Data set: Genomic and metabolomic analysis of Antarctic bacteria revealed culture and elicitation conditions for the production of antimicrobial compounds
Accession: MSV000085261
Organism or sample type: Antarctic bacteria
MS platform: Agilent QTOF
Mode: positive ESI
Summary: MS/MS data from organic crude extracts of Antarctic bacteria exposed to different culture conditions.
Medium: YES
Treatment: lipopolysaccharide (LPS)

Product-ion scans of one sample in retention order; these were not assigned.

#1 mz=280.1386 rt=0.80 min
# small [up to 10%]
133.0414; 119.0353; 92.9850; 92.0081; 81.0202; 70.0514
# medium [10 to 40%]
164.0570; 162.0420; 149.0316; 122.0322; 119.0088; 110.0105; 108.0312; 108.0189; 105.0096; 96.0329; 95.0310; 94.9992; 94.0229; 91.0347; 90.0285; 89.0168; 82.0286; 81.0493; 78.0001; 77.0210; 71.0437; 68.9306; 67.0147; 66.0053; 54.0208; 53.0257; 52.0060
# large [over 40%]
121.0242; 120.0182; 93.0122

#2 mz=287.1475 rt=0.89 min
# small [up to 10%]
182.1177; 167.0930; 154.0936; 149.1311; 144.0995; 130.0909; 124.1019; 115.0767; 113.0584; 104.0786; 103.0753; 79.0695; 70.0771; 69.0070; 58.0737; 55.9464; 52.0265; 51.0323
# medium [10 to 40%]
82.0657; 77.0514; 59.0710; 55.0517
# large [over 40%]
81.0602; 54.0442

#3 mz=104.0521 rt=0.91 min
# small [up to 10%]
73.9978; 60.9952; 57.9242
# medium [10 to 40%]
52.0140; 51.0105; 50.9984
# large [over 40%]
50.0040

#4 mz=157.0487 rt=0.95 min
# medium [10 to 40%]
115.0308; 103.0340; 102.0198; 90.0219; 77.0175; 74.0009; 70.9955; 68.0181; 63.0126; 55.9211; 51.0009; 50.0083
# large [over 40%]
89.0182; 68.9803; 67.0016; 55.0051; 51.0130

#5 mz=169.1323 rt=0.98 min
# small [up to 10%]
131.0355; 63.0397; 54.0214
# medium [10 to 40%]
104.0340; 102.0119; 91.0241; 88.0151; 80.0325; 68.0372; 62.0028; 58.0549; 56.0409; 52.0207; 50.9997
# large [over 40%]
89.0209; 63.0129

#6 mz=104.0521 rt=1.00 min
# medium [10 to 40%]
74.0095; 63.0193; 56.0439; 51.0220
# large [over 40%]
50.0128

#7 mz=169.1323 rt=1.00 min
# small [up to 10%]
80.9591; 75.0200; 70.0597
# medium [10 to 40%]
126.0386; 100.0124; 94.0232; 91.0467; 88.0262; 72.0004; 58.9907; 55.0516
# large [over 40%]
140.0578; 140.0419; 89.0297; 78.0431; 74.0124; 63.0185; 51.0185; 50.0143

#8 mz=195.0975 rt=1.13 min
# small [up to 10%]
128.0387; 116.0458; 103.0442; 102.0223; 101.0232; 92.0365; 86.0026; 79.0191; 75.0094; 69.9756; 68.9901; 66.0387; 56.9715; 52.0114
# medium [10 to 40%]
166.0288; 140.0291; 139.0327; 129.0379; 120.0505; 114.0270; 113.0213; 80.0351; 78.0329; 77.0250; 67.0426; 67.0340; 65.0278; 64.0200; 54.0335; 53.0304; 53.0096; 50.0088
# large [over 40%]
115.0383; 89.0260; 63.0146; 51.0152

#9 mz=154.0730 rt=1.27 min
# small [up to 10%]
78.0194; 77.0178; 69.0384; 64.0110; 54.0078
# medium [10 to 40%]
110.9925; 79.0332; 75.0032; 73.9937; 70.0472; 51.9254
# large [over 40%]
51.0100

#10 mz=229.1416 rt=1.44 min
# small [up to 10%]
159.0692; 158.0417; 129.0264; 126.0378; 115.0380; 108.0156; 92.0452; 90.0295; 68.0485; 63.0134; 55.0322
# medium [10 to 40%]
170.0740; 170.0595; 144.0482; 136.8375; 132.0667; 131.0456; 129.0473; 128.0327; 104.0451; 103.0474; 80.0388; 79.0448; 78.0253; 67.0456; 66.0365; 54.0264; 53.0350; 51.0175
# large [over 40%]
127.0366; 77.0302; 65.0322

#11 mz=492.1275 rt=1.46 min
# small [up to 10%]
488.8960; 328.9855; 324.0142; 300.9887; 257.0185; 252.0462; 246.0131; 218.0284; 200.0318; 187.0214; 186.9507; 162.0457; 150.0414; 122.0345; 121.0431; 120.0205; 107.0251; 94.0235; 93.0264; 71.0465
# medium [10 to 40%]
273.0049; 245.0131; 201.0325; 190.0365; 165.0663; 164.0621; 149.0419; 134.0340; 106.0177; 77.0239
# large [over 40%]
217.0245; 189.0354; 105.0133

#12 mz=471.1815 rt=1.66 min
# medium [10 to 40%]
288.0406; 209.0212; 167.0279; 146.0477; 144.0513; 143.0200; 131.0206; 130.0336; 129.0364; 127.0370; 116.0330; 112.0520; 92.0400; 84.0325; 79.0344; 56.0355
# large [over 40%]
367.0230; 293.0342; 290.0865; 269.0205; 238.0249; 232.0354; 211.0761; 189.0349; 185.0341; 179.0093; 177.0288; 151.0221; 127.0249; 123.0280; 105.0121; 103.0309; 94.0450; 89.0191; 77.0234; 66.0170

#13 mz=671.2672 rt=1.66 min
# medium [10 to 40%]
613.1418; 611.1340; 599.1451; 598.1583; 598.1270; 584.0304; 583.1076; 554.1466; 553.1611; 553.1370; 552.1310; 542.1470; 541.1398; 538.1428; 538.1152; 537.1455; 525.1142; 524.0983; 522.1230; 513.1079; 509.1571; 508.1400; 497.1225; 495.1460; 480.1250; 477.1312; 465.1082; 438.1372; 436.1371; 409.0898; 344.1058; 329.0894
# large [over 40%]
612.1467; 597.1236; 540.1346; 539.1343

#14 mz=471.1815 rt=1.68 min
# large [over 40%]
430.1166; 382.0815; 323.0878; 294.0524; 291.0899; 287.0719; 284.1156; 279.0905; 273.0417; 270.1347; 251.0715; 240.0759; 230.0813; 217.0822; 210.0992; 203.0779; 166.0685; 159.0459; 155.0824; 152.9583; 150.0494; 146.0633; 144.0722; 142.0579; 140.0457; 134.0037; 129.0667; 121.0636; 117.0637; 105.0299; 103.0519; 96.0392; 80.0568; 79.0551; 77.0381; 71.0852

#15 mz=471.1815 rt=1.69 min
# medium [10 to 40%]
401.1089; 346.0852; 323.1129; 315.1027; 274.0653; 270.0877; 260.0315; 243.0874; 227.0748; 202.0636; 199.0682; 183.0838; 174.0909; 144.0841; 132.0491; 80.0101; 78.0375
# large [over 40%]
343.1409; 322.0893; 256.0746; 255.0699; 217.0590; 194.0723; 178.0738; 172.0945; 159.0412; 154.0764; 145.0686; 137.0624; 130.0584; 119.0566; 115.0528; 87.0424; 83.0105; 69.0678; 56.9626

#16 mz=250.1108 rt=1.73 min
# small [up to 10%]
154.0630; 152.0450; 115.0523; 108.9923; 80.0472
# medium [10 to 40%]
213.0715; 207.0859; 206.0716; 190.0671; 178.0507; 163.0487; 152.0625; 140.0461; 122.9892; 108.0404; 89.0393; 81.0245; 72.9745; 68.9801; 66.0203; 59.9905; 55.0253; 53.0001
# large [over 40%]
128.0480; 119.0292; 109.0498; 107.0360; 93.0398; 80.0235; 65.0112; 56.0459; 53.0129

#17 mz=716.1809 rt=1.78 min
# small [up to 10%]
660.1617; 658.1624; 597.1437; 587.1370; 543.1329; 538.1290; 528.1244; 526.1299; 480.1215; 479.1123
# medium [10 to 40%]
659.1613; 657.1592; 602.1516; 601.1494; 585.1390; 542.1367; 541.1345; 540.1387
# large [over 40%]
600.1511; 599.1529; 598.1529; 539.1371

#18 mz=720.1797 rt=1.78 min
# small [up to 10%]
662.1642; 605.1495; 604.1444; 588.1495; 542.1302; 530.1219
# medium [10 to 40%]
661.1607; 603.1504; 601.1464; 589.1425; 544.1337; 529.1245; 484.1180
# large [over 40%]
602.1483; 543.1331

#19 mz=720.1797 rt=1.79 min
# small [up to 10%]
663.1567; 662.1526; 604.1505; 601.1458; 588.1425; 587.1456; 545.1224; 531.1222; 529.1298; 484.1282; 483.1147
# medium [10 to 40%]
661.1587; 603.1506; 589.1368; 544.1362; 542.1259; 530.1263
# large [over 40%]
602.1498; 543.1350

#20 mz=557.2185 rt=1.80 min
# medium [10 to 40%]
423.1128; 390.1516; 384.1340; 361.0992; 352.0735; 346.0871; 344.1216; 336.0934; 328.1045; 320.0617; 299.0562; 282.0906; 281.0984; 280.0981; 255.1136; 252.0890; 235.0742; 225.0953; 221.0795; 215.0572; 214.0904; 214.0609; 212.0333; 190.0660; 187.0378; 167.0683; 165.0497; 128.0667; 121.0590; 105.0295; 72.0421; 69.0295
# large [over 40%]
200.0749; 159.0412; 150.0533; 132.0414

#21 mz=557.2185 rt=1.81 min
# medium [10 to 40%]
498.2184; 466.3080; 393.1278; 374.0910; 359.0743; 305.1618; 298.0767; 292.1146; 286.0945; 280.1031; 259.1222; 256.1140; 245.0775; 237.1185; 220.1737; 200.0780; 198.0770; 180.0397; 173.0661; 173.0065; 146.0233; 135.0899; 129.0645; 84.0820; 72.0854
# large [over 40%]
311.0492; 282.1022; 278.0954; 274.0627; 191.0719; 176.9864; 169.0549; 164.0855; 157.0299; 149.0236; 99.0465

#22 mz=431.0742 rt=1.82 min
# small [up to 10%]
284.0769; 267.0773; 259.0725; 254.0713; 246.0953; 231.0803; 229.1022; 203.0840; 201.0641; 184.0415; 183.0400; 152.0612; 151.0555; 149.0203; 133.0271; 131.0468; 115.0559; 65.0359
# medium [10 to 40%]
283.0734; 256.0837; 239.0872; 228.0892; 227.0797; 215.0844; 202.0779; 159.0418; 155.0473; 129.0333; 128.0543; 127.0530; 105.0331; 103.0530; 101.0360; 77.0380
# large [over 40%]
255.0789; 226.0764

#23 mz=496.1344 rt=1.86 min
# medium [10 to 40%]
425.1403; 336.0871; 334.0873; 330.0924; 321.0832; 307.1014; 299.0668; 286.0477; 273.0752; 269.0518; 255.0747; 242.0697; 231.0722; 218.0628; 213.0677; 200.0391; 185.1049; 181.0683; 173.0565; 167.0589; 152.0593; 130.0615; 123.0738; 83.0705; 72.0872; 71.0824; 69.0675; 67.0540; 57.0311
# large [over 40%]
349.0875; 241.0627; 217.0644; 105.0358; 84.0795; 73.0636; 65.0374

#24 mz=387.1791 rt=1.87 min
# small [up to 10%]
106.0602; 65.0302; 53.0325
# medium [10 to 40%]
103.0418; 91.0438
# large [over 40%]
105.0579; 79.0444; 77.0294

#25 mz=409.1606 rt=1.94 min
# small [up to 10%]
333.0665; 215.0727; 169.0623; 168.0733
# medium [10 to 40%]
169.0875; 168.0406; 167.0368; 147.0607; 145.0835; 130.0541; 121.0843; 55.0454
# large [over 40%]
197.0254; 79.0447

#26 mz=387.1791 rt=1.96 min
# small [up to 10%]
106.0601; 93.0576; 78.0316; 57.0622; 51.0167
# medium [10 to 40%]
103.0415; 91.0436; 79.0444
# large [over 40%]
105.0582; 77.0289

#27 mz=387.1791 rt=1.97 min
# small [up to 10%]
91.0446
# medium [10 to 40%]
106.0606; 103.0434
# large [over 40%]
105.0583; 79.0459; 77.0295

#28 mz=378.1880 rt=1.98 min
# small [up to 10%]
279.1362; 151.0858; 122.0800; 120.0646; 95.1031; 93.0573; 93.0483; 81.0808; 80.0721; 75.0352; 71.0611; 69.0831; 57.0796; 55.0262; 53.0472; 51.0307
# medium [10 to 40%]
132.0668; 121.0500; 106.0838; 105.0764; 78.0546; 67.0670; 66.0529; 55.0630
# large [over 40%]
150.0815; 104.0668; 79.0684; 77.0524; 65.0499

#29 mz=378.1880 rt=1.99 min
# small [up to 10%]
296.1253; 177.0997; 175.1470; 168.0927; 149.1036; 130.0829; 129.0930; 118.0839; 118.0439; 117.0866; 105.0521; 103.0725; 99.0573; 94.0815; 92.0642; 91.0621; 80.0719; 69.0871; 56.0683; 53.0471
# medium [10 to 40%]
151.0844; 132.0663; 121.0423; 120.0635; 106.0814; 105.0744; 93.0476; 78.0574; 67.0648; 66.0564; 55.0634
# large [over 40%]
150.0802; 104.0680; 79.0666; 77.0512; 65.0501

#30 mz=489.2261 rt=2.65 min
# small [up to 10%]
119.0481; 103.0523; 91.0527; 77.0374
# medium [10 to 40%]
106.0719; 79.0530
# large [over 40%]
105.0698

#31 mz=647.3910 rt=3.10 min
# small [up to 10%]
77.0349
# medium [10 to 40%]
241.2785; 119.0472; 115.0560; 111.0481; 105.0650; 101.0205; 94.0730; 85.0275; 69.0343; 57.0700
# large [over 40%]
93.0667; 83.0480; 70.0624
